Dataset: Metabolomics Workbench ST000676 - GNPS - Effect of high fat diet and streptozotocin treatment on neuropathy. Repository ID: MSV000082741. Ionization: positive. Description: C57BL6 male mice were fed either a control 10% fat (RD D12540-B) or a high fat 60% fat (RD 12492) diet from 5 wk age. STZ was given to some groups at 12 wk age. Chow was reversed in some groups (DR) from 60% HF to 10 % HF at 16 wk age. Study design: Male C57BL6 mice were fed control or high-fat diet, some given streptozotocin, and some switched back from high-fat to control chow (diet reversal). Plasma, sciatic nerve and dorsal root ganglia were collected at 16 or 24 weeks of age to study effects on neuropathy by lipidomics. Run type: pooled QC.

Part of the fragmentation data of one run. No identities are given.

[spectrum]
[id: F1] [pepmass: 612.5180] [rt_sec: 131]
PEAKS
> 279.2285   5
> 391.3534   9
> 393.3765   4
> 405.3730   5
> 435.3431   18
> 463.3762   6
> 541.4598   9
> 553.2552   4
> 559.4769   32
> 577.4816   100
> 595.4948   70
> 612.5128   7

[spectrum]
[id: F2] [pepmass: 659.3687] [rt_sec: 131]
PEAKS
> 87.0540   6
> 104.1101   3
> 125.1058   4
> 129.1036   72
> 599.3105   31
> 600.3281   9
> 659.3621   100

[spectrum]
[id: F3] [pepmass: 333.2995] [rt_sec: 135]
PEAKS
> 59.0642   8
> 151.0961   100
> 176.9911   8
> 232.1071   36
> 280.2404   30
> 316.2534   70
> 323.2237   9

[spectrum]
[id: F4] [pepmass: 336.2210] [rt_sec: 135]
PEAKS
> 295.1947   100
> 313.2036   6
> 336.2197   12

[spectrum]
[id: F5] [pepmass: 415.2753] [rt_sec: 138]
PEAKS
> 119.0869   20
> 135.0821   4
> 295.1948   100
> 296.1996   4
> 355.2123   19
> 355.2327   19

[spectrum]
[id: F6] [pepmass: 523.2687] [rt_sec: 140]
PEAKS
> 59.0644   6
> 184.0730   25
> 505.4467   10
> 506.3553   22
> 506.3825   5
> 523.2744   100

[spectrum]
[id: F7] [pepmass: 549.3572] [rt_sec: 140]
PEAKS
> 119.0853   19
> 120.0876   6
> 264.1301   6
> 398.1953   6
> 411.1858   4
> 412.1804   6
> 489.2974   5
> 490.2874   14
> 532.2781   100
> 549.3583   57

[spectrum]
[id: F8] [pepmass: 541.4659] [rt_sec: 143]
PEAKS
> 89.0609   15
> 90.0653   4
> 133.0858   25
> 134.0886   12
> 177.1113   16
> 178.1149   7
> 195.1255   5
> 221.1416   6
> 283.1847   4
> 327.2024   100
> 328.2072   90
> 524.4215   34
> 539.7219   5

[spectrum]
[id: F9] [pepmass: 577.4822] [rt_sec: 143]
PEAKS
> 119.0910   1
> 185.1189   3
> 263.2336   1
> 277.2211   1
> 279.2254   3
> 375.3678   3
> 391.3658   7
> 393.3704   1
> 403.3527   2
> 417.3680   4
> 429.3578   1
> 429.3847   2
> 435.3330   3
> 435.3537   5
> 463.3645   3
> 541.4736   15
> 559.4393   2
> 559.4708   19
> 559.5057   6
> 577.4807   100

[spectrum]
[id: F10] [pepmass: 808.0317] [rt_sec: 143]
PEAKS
> 487.2816   16
> 546.3508   100
> 808.0332   31

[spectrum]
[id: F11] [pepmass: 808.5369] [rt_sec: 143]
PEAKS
> 487.2881   25
> 488.2871   9
> 543.3316   6
> 546.3582   100
> 547.3580   38
> 808.5408   57

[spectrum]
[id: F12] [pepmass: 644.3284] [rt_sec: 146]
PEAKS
> 104.1109   4
> 487.2790   17
> 503.2697   4
> 525.3875   9
> 541.2292   30
> 546.3558   100
> 546.3884   12
> 562.3255   76
> 585.2869   5
> 585.3099   20

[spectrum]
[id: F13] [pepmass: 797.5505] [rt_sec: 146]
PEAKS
> 184.0723   7
> 487.2914   27
> 506.3611   8
> 524.3695   83
> 525.3754   49
> 546.3553   100
> 547.3533   48

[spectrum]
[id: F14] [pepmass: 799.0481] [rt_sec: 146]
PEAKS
> 184.0724   18
> 503.2286   15
> 524.3558   75
> 524.4028   23
> 525.3729   8
> 526.3666   8
> 546.3477   100
> 547.3605   46
> 548.3642   15

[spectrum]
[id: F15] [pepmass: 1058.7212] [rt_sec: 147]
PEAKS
> 184.0760   1
> 487.2794   1
> 506.3672   1
> 524.3687   3
> 525.3846   1
> 538.3967   1
> 546.3533   4
> 562.3184   1
> 797.0493   1
> 1047.7386   12
> 1048.7031   1
> 1048.7476   1
> 1055.3253   1
> 1058.7174   100

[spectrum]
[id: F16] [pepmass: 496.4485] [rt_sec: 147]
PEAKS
> 89.0608   11
> 133.0856   19
> 177.1118   11
> 184.0731   6
> 283.1760   100
> 479.3940   33

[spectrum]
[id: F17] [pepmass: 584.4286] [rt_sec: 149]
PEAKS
> 219.1740   100
> 220.1778   76
> 371.2285   11
> 525.3741   9
> 526.3796   32
> 567.4510   8

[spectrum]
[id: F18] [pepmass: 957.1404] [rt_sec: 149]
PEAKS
> 104.1098   11
> 492.3638   14
> 546.3515   64
> 563.3181   4
> 617.1634   7
> 617.1851   14
> 674.2473   7
> 816.0247   9
> 816.0389   13
> 957.1414   100

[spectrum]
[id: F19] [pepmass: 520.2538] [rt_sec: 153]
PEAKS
> 321.0260   6
> 321.0384   12
> 377.0904   57
> 433.1508   25
> 479.1893   9
> 503.2345   100
> 503.4042   8

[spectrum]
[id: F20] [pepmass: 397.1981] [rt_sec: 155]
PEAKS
> 95.0495   7
> 113.0594   4
> 119.0841   85
> 133.0717   25
> 135.0795   8
> 199.1107   4
> 263.1282   48
> 337.1955   10
> 397.1948   100

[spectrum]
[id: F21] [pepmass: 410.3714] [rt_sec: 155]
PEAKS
> 59.0659   6
> 89.0627   19
> 132.1420   11
> 133.0851   8
> 195.1192   45
> 196.1216   44
> 197.1243   48
> 309.2065   70
> 350.2237   7
> 369.2141   11
> 393.3502   100
> 410.3703   26

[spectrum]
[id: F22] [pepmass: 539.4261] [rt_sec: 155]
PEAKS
> 119.0818   11
> 184.0705   52
> 457.3584   29
> 479.1920   100
> 479.2186   58
> 486.3983   7
> 504.4066   67
> 521.3958   15
> 521.4344   8
> 521.4521   23
> 522.3147   15
> 522.3402   48
> 522.4453   23

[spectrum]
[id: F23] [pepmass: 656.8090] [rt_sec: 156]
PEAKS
> 526.1893   4
> 527.1901   6
> 581.2493   10
> 582.2455   10
> 583.2490   31
> 637.3090   28
> 639.3124   100
> 654.3348   5
> 656.8091   13

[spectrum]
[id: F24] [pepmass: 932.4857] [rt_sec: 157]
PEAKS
> 581.2424   12
> 637.3071   100
> 654.3318   46
> 932.4830   14

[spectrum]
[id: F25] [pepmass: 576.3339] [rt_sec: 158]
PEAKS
> 119.0850   18
> 263.1302   3
> 397.2020   11
> 516.3470   4
> 531.2678   82
> 540.4406   6
> 558.4622   36
> 576.3350   100

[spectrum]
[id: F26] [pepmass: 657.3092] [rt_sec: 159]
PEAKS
> 581.2431   4
> 582.2473   5
> 583.2468   9
> 584.2535   22
> 637.3052   13
> 638.3067   8
> 639.3102   12
> 640.3154   100

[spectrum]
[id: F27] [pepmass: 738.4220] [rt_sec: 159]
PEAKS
> 102.0937   3
> 102.1282   14
> 393.0863   1
> 525.1737   2
> 525.1879   1
> 581.2429   10
> 637.3094   23
> 738.4153   100

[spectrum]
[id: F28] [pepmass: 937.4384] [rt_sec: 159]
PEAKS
> 301.1416   36
> 659.2878   95
> 937.4456   100

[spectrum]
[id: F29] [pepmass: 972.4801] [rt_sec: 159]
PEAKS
> 581.2446   15
> 637.3072   100
> 654.3322   32
> 972.4808   30

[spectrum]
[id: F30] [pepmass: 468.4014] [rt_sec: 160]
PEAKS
> 173.1309   5
> 387.3615   6
> 391.3576   17
> 405.3746   41
> 415.3554   79
> 433.3673   100
> 451.3417   9
> 451.3794   49
> 468.4009   70

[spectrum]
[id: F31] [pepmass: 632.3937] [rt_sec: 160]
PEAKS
> 60.0833   2
> 102.1299   46
> 299.2477   11
> 531.2733   12
> 531.2961   11
> 597.4225   15
> 632.4012   100

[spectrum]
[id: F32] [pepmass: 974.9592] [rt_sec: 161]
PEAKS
> 581.2448   15
> 637.3030   100
> 638.3085   8
> 639.3141   5
> 654.3362   19
> 659.2869   66
> 966.4483   6
> 974.9633   81

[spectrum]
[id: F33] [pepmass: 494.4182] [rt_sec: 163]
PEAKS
> 217.1902   14
> 309.2354   5
> 377.0973   6
> 423.3731   13
> 431.3856   23
> 434.1751   6
> 441.3769   18
> 459.3755   18
> 459.3976   7
> 459.4187   13
> 476.2240   29
> 477.4002   100
> 494.4176   48

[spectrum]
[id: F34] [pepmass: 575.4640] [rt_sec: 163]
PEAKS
> 149.0236   8
> 150.0279   6
> 171.1111   2
> 205.0843   2
> 205.0980   1
> 237.1703   2
> 277.2155   3
> 279.1569   15
> 279.2355   4
> 280.1610   13
> 291.2361   9
> 371.3157   3
> 377.0945   2
> 385.3466   6
> 389.3462   8
> 403.3493   8
> 433.1405   2
> 461.3736   3
> 463.3509   4
> 521.4434   6
> 531.2811   2
> 539.4390   6
> 539.4509   10
> 557.4348   9
> 557.4658   37
> 575.4668   100

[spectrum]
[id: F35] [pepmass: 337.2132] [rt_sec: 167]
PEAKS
> 59.0631   100
> 337.2173   63

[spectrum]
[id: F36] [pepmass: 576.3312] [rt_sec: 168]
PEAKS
> 119.0861   23
> 133.0618   5
> 263.1334   10
> 397.2061   6
> 531.2758   100
> 558.4559   11
> 576.3338   69

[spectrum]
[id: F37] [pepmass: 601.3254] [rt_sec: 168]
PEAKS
> 71.0612   100
> 133.0918   12
> 321.2806   19
> 541.3624   17

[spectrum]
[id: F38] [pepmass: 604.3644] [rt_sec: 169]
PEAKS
> 74.0970   7
> 324.2817   4
> 325.2672   22
> 325.2832   3
> 326.2810   34
> 531.2786   41
> 604.3660   100

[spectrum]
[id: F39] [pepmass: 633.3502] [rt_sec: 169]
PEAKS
> 59.0620   8
> 102.1242   1
> 103.0849   4
> 353.1931   3
> 433.1525   1
> 498.1475   1
> 531.2650   2
> 556.1390   1
> 560.1381   1
> 571.1672   2
> 571.1874   1
> 615.4445   3
> 616.1702   4
> 631.4868   2
> 633.3473   100

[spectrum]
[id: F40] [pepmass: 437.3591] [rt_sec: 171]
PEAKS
> 217.0540   5
> 256.9780   2
> 261.0405   9
> 377.1311   49
> 420.2443   4
> 437.3614   100

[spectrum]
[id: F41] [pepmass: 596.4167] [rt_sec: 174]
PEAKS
> 137.0581   9
> 279.1530   2
> 279.2280   4
> 281.2534   2
> 293.2436   3
> 298.2573   3
> 307.2555   3
> 403.3592   38
> 405.3740   4
> 445.2982   6
> 461.4119   3
> 525.4467   16
> 525.4809   5
> 538.3915   14
> 542.4581   4
> 543.3691   3
> 543.3937   3
> 543.4749   18
> 543.4963   8
> 560.4772   11
> 561.4790   60
> 561.5020   42
> 578.4845   20
> 578.5088   3
> 579.3782   5
> 579.4581   4
> 579.5038   35
> 596.4229   100

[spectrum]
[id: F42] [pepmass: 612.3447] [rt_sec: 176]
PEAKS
> 74.0914   4
> 74.0990   5
> 139.1108   9
> 171.1021   8
> 183.1387   4
> 279.2333   92
> 281.2452   30
> 297.2407   29
> 297.2535   11
> 315.2519   18
> 391.3521   30
> 405.3788   13
> 419.3606   13
> 435.3586   13
> 553.2411   11
> 559.4658   67
> 577.4678   30
> 577.4885   71
> 595.4894   100
> 595.5421   12

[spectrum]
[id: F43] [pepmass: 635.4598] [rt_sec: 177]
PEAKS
> 59.0644   4
> 97.0746   1
> 337.2056   1
> 355.2140   3
> 355.2239   8
> 553.2494   7
> 575.3033   1
> 635.4597   100

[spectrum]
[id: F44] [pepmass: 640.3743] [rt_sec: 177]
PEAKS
> 101.1099   5
> 102.1261   23
> 539.2494   9
> 584.2535   6
> 587.5162   2
> 623.5295   6
> 640.3821   100

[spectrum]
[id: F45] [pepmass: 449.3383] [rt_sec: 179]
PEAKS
> 59.0638   100
> 431.3535   35

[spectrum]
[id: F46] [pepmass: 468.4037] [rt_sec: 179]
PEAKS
> 245.2325   5
> 249.2595   15
> 279.2343   5
> 405.3784   36
> 415.3603   100
> 433.3661   59
> 433.3840   8
> 433.3955   16
> 450.3383   7
> 451.3693   19
> 451.3983   27
> 468.4031   93

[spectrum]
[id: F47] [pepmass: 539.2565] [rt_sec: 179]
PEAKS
> 107.0466   1
> 131.0941   12
> 159.0811   10
> 175.0154   7
> 231.0736   2
> 253.1172   5
> 261.1198   11
> 522.4158   3
> 539.2521   100

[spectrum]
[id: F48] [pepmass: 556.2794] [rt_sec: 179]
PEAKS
> 159.0786   12
> 175.0173   5
> 225.0690   9
> 268.9996   7
> 281.0532   10
> 283.0522   10
> 355.0755   18
> 356.0734   10
> 357.0638   23
> 357.0960   5
> 371.0884   9
> 371.1129   18
> 372.1034   10
> 373.1071   59
> 483.1938   22
> 539.1403   6
> 539.2523   100
> 539.4211   6
> 556.2728   42

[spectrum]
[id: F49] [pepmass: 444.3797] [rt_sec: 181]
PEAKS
> 59.0625   19
> 381.3777   8
> 391.3599   1
> 408.3977   2
> 427.3759   10
> 444.3823   100

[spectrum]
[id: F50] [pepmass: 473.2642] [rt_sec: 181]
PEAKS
> 59.0610   20
> 88.1125   11
> 473.2666   100

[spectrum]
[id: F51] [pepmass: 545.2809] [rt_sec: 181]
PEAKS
> 183.0375   5
> 183.0487   4
> 229.0019   26
> 379.1075   4
> 435.1700   100
> 545.2796   66
